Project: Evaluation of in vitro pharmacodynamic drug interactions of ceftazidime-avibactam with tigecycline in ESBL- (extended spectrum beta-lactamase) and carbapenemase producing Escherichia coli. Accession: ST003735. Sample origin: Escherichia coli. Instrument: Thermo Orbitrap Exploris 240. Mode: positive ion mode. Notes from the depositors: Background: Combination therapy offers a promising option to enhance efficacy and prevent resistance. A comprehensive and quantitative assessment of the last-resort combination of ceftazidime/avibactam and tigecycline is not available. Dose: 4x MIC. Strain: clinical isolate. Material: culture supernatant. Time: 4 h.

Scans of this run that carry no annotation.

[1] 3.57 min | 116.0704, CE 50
70.0650 / 100
116.0705 / 20

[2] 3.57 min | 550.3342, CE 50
189.9737 / 100
235.1183 / 91
356.8371 / 70
411.1449 / 72

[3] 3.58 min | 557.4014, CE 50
70.0650 / 45
72.0808 / 74
86.0963 / 64
109.9217 / 64
113.8901 / 41
225.1605 / 80
242.1852 / 100
387.4495 / 45

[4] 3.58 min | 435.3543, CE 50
66.7203 / 7
71.4528 / 6
78.1628 / 7
94.4923 / 7
104.1070 / 8
137.6732 / 6
191.3735 / 7
228.4174 / 100

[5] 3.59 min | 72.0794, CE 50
42.0337 / 1
53.0385 / 2
55.0542 / 100
56.0493 / 1
57.0572 / 15
72.0807 / 84

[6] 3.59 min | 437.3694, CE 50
61.3950 / 21
62.7415 / 23
83.8295 / 21
104.1071 / 100
114.9315 / 20
204.9120 / 19
228.4171 / 100

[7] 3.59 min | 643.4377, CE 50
70.0648 / 49
86.0964 / 100
116.0710 / 56
132.9204 / 41
149.8185 / 43
562.8290 / 45

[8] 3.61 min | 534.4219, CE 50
104.1073 / 100
228.3028 / 22
228.4020 / 92
228.4441 / 58
275.7696 / 22
423.1949 / 22

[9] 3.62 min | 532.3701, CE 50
72.0807 / 65
86.0964 / 100
112.1135 / 53
169.0902 / 53
175.0873 / 46
338.3401 / 45

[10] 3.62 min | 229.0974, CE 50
70.0651 / 100
86.0964 / 3
116.0707 / 2

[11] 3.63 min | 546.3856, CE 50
70.0652 / 67
72.0808 / 100
182.0645 / 44
344.1686 / 46

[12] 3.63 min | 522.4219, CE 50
60.0808 / 3
104.1069 / 100
